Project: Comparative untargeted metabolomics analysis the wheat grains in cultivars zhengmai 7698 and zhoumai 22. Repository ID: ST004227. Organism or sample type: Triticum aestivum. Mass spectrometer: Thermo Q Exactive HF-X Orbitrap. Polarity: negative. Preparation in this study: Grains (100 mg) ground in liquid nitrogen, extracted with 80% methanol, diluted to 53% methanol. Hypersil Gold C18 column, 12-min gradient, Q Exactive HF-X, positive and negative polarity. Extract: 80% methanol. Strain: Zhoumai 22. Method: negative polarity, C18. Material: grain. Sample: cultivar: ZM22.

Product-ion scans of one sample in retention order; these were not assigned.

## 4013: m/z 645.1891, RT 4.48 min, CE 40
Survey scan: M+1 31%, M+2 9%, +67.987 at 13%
217.901/100
300.999/31
645.198/18
316.015/16
130.972/16
410.034/16
404.116/14
77.030/13

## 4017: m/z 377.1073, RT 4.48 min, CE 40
300.982/100
341.112/52
85.871/38
87.862/38
130.156/35

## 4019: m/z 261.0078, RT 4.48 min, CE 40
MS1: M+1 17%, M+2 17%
214.928/100
181.051/61
199.008/59
119.050/43
214.878/39

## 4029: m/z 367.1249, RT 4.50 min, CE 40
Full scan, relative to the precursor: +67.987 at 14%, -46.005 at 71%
367.130/100
214.991/48
300.987/45
59.013/42
215.050/39
215.045/39
55.947/30
250.776/29

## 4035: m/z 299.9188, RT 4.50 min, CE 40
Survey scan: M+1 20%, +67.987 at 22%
187.942/100
231.934/82
89.000/56

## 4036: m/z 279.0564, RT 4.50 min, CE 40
221.594/100
221.571/93
216.495/67
181.384/51
59.807/48
170.741/45
55.922/44
51.460/38
57.098/35

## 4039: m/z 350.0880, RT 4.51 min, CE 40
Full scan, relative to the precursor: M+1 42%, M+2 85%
144.044/100
220.090/63
220.117/31
301.003/29
128.995/20
116.888/15
233.215/15

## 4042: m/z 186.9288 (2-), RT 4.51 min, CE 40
125.096/100
217.923/43
186.931/42
158.894/31
142.899/28
217.949/19
59.013/19
99.925/18
143.072/18
300.975/17
123.006/17
130.922/16
301.009/15
142.942/14
103.000/14
125.061/13
158.946/13
97.066/12

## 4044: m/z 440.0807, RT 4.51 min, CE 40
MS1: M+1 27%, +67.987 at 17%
300.974/100
372.096/55
301.016/50
434.131/28
231.878/25

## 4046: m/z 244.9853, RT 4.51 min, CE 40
216.647/100
216.620/79
62.383/29
170.973/26
140.797/24
70.482/21
84.572/20
76.142/18
66.905/18

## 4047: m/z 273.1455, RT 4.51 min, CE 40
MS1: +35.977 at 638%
221.599/100
221.576/85
92.995/59
216.618/56
82.432/46
97.672/46
139.283/43
226.876/42
80.325/40
231.538/38

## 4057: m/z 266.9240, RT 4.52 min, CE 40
151.025/100
150.041/88
151.046/59
133.016/33
108.020/25
134.019/19
198.937/19
81.966/18
153.813/18
163.002/15
216.788/15

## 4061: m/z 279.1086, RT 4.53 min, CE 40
50.917/100
279.111/99
59.013/94

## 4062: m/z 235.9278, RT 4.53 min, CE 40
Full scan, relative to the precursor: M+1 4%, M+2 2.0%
215.076/100
215.101/27
152.996/27
151.040/24
132.991/15
192.943/14
103.919/14
104.995/12
213.923/12
60.036/10

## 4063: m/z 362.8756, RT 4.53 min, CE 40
217.095/100
300.970/27
301.008/27
99.925/18
295.107/16
130.983/15
234.888/14
159.108/14
119.983/13
60.947/12
128.144/12
111.092/10

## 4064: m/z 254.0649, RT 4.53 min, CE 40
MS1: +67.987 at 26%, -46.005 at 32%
217.864/100
254.068/69
217.890/44
249.997/21
173.201/21

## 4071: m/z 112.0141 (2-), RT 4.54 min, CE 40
215.863/100
53.811/11
148.243/11
56.594/9

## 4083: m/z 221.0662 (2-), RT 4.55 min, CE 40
215.701/100
192.929/74
153.016/56
300.988/26
174.920/25
206.022/14
221.068/12
62.394/12
310.431/12
312.505/12
92.995/11
159.087/11
92.778/10
87.503/10

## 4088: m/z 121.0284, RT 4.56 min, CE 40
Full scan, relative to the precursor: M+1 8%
121.028/100
62.390/10
67.198/6
74.369/6
62.826/6
99.942/6
105.729/5
118.882/5

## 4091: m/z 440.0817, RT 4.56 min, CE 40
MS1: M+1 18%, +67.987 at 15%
301.007/100
372.097/55
122.024/38
113.024/33
249.063/31
124.875/24
373.865/23
58.079/22
152.130/21

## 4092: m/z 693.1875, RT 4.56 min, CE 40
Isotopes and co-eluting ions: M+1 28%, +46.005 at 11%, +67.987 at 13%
214.096/100
301.008/22
649.545/8
473.325/7
363.171/6
63.027/5
65.910/5

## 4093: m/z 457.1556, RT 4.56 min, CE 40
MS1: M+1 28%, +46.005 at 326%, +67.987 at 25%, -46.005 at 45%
153.020/100
300.992/94
59.013/63
197.995/61

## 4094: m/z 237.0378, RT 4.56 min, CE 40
216.782/100
152.998/42
151.040/29
132.991/26
70.065/13
218.919/13
123.046/12

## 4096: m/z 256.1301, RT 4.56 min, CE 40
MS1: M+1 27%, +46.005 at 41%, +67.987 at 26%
213.902/100
256.133/29
213.876/26
219.847/16
128.035/8
157.912/7

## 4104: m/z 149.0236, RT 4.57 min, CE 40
62.376/100
112.106/62

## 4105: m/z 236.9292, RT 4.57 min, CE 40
151.040/100
152.997/85
173.003/62
102.948/54
131.933/45
149.016/44
59.951/44
124.926/43
119.156/42
132.991/42

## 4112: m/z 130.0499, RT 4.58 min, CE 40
62.419/100
114.029/74
52.551/72
56.455/70
104.632/67
65.434/66
113.735/65
101.729/64
123.313/63
71.069/58

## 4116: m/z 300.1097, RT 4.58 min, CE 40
300.114/100
231.934/98
187.943/60
136.041/53
138.056/47
55.959/40
270.077/39

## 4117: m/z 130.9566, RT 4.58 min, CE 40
72.893/100
54.308/100
85.189/97
53.508/94
75.549/89
61.414/85

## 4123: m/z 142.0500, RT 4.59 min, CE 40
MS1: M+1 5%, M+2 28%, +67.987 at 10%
79.952/100
91.899/96
84.080/94
123.109/90
88.058/84

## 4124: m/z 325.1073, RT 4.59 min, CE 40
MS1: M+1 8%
325.108/100
124.006/30
195.047/16
301.005/12
300.972/7
106.980/6
223.040/6
218.252/6
67.077/6
212.070/5

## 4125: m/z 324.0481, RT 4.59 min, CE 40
214.975/100
150.041/36
266.094/34
300.979/22
301.019/16
324.049/15
220.062/10
111.872/9
207.097/8
132.828/8
129.011/7

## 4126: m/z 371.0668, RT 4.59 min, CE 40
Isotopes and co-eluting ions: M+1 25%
135.030/100
300.984/76
121.067/19
169.107/19
218.828/19

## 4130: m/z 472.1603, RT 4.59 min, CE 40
213.973/100
472.161/78
300.991/45
446.034/31
214.024/30
86.955/26
77.994/26
213.928/26
186.885/25

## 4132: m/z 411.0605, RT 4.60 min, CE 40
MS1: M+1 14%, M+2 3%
411.060/100
96.959/88
241.002/12
217.243/8
217.216/6
79.957/4
95.952/4

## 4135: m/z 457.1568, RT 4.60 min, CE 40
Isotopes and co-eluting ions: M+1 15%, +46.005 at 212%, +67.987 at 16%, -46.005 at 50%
457.163/100
301.002/94
153.020/52
329.356/36
289.978/35
56.900/32

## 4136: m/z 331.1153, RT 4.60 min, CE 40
153.018/100
168.007/65
125.024/61
300.986/60
168.044/59
89.024/45
149.996/35
137.025/25
169.051/21
147.064/15

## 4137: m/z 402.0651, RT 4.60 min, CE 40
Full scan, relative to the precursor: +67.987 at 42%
216.961/100
150.043/41
300.989/34
266.092/27
334.079/26
243.840/15

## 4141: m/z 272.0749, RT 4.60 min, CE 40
204.088/100
88.040/87
226.006/74
249.741/45
243.867/41
79.083/38
126.067/38
57.969/37
154.998/36

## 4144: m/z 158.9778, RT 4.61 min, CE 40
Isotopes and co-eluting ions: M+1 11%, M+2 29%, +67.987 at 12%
130.982/100
102.987/31
86.992/10
114.987/10
68.994/6
70.998/5
158.979/5
92.995/4

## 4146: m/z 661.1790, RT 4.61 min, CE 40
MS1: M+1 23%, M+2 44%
217.124/100
300.990/31
237.998/14
342.860/12

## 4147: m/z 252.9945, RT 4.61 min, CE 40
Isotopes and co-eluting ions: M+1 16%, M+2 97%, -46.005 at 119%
120.990/100
118.995/89
104.995/78
145.009/74
52.991/67
114.001/60

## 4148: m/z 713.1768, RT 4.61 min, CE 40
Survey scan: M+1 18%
300.970/100
301.009/62
55.931/54
330.013/45
55.928/44
221.219/44
554.366/43
255.925/42
73.928/40
129.108/39

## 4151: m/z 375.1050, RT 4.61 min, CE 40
214.808/100
300.990/29
375.108/26
111.020/21
102.956/9
124.023/8
59.013/8
141.072/7
64.075/7

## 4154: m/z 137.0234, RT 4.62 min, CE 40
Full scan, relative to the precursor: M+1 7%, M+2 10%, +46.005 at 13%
123.396/100
127.158/98
53.496/96
81.597/90
55.511/88

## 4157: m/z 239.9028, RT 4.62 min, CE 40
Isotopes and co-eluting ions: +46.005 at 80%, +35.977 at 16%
183.913/100
181.897/80
214.892/68
214.919/53
103.920/10
89.059/10
78.874/10

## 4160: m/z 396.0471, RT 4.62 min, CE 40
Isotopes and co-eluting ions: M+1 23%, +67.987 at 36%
214.159/100
300.994/35
150.043/24
214.133/23
233.997/17
350.045/12
378.654/8
133.016/8
183.861/8

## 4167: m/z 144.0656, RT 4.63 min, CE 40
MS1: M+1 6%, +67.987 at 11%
62.369/100
54.832/86
101.934/75
50.386/74

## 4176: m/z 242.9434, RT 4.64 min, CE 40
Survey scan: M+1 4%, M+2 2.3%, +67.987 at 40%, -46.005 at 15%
174.955/100
146.960/78
118.965/16
87.007/16
215.785/10
215.758/8

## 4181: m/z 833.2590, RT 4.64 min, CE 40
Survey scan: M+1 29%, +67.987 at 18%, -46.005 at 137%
214.163/100
214.190/96
300.978/48
308.384/15
79.094/15
108.051/13

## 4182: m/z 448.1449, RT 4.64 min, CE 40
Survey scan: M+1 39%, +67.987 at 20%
216.202/100
216.228/93
301.003/32
122.024/28
300.968/25
55.996/22
104.034/18
82.071/17

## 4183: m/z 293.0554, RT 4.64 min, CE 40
215.939/100
274.884/23
89.024/21
215.964/19
157.012/18
225.088/17
216.245/15
56.047/11
93.878/10
75.936/10

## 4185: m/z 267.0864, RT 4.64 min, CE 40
151.026/100
150.041/85
151.046/78
133.015/25
134.019/22
177.061/14
108.020/14
216.752/8
216.796/6
109.023/5
183.010/5
113.025/5
164.998/5
59.013/4
126.031/4

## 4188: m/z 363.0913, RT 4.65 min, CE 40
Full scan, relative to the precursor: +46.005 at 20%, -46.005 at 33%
215.985/100
295.103/48
158.979/18
300.972/16
317.088/16
115.921/11
198.014/10
130.984/9
59.013/9

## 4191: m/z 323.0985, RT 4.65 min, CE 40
323.102/100
300.979/75
59.013/65
71.013/41
301.014/39
89.024/39
113.025/34
265.096/33
85.029/27
60.089/26
97.922/23

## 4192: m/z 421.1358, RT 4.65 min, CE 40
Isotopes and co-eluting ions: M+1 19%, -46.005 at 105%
216.776/100
300.978/22
301.013/14
230.844/11
182.783/11
93.980/11

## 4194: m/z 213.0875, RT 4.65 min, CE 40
213.089/100
87.009/59
114.056/47
144.991/33
192.993/33
113.024/29
145.051/27
131.083/26
127.052/24
145.011/24
141.978/23
162.205/21
183.064/21
104.868/19

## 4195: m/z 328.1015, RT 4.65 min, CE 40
301.003/100
134.047/27
89.076/22

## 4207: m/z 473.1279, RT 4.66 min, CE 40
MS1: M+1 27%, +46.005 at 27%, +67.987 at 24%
213.981/100
300.989/58
177.021/36
213.937/34
387.135/28
214.017/25
409.111/25
303.142/24
214.067/23
343.147/22
141.116/21

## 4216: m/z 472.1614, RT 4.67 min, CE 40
215.958/100
472.155/69
300.988/32
128.035/15
84.068/13
429.154/13
335.384/12
117.948/12
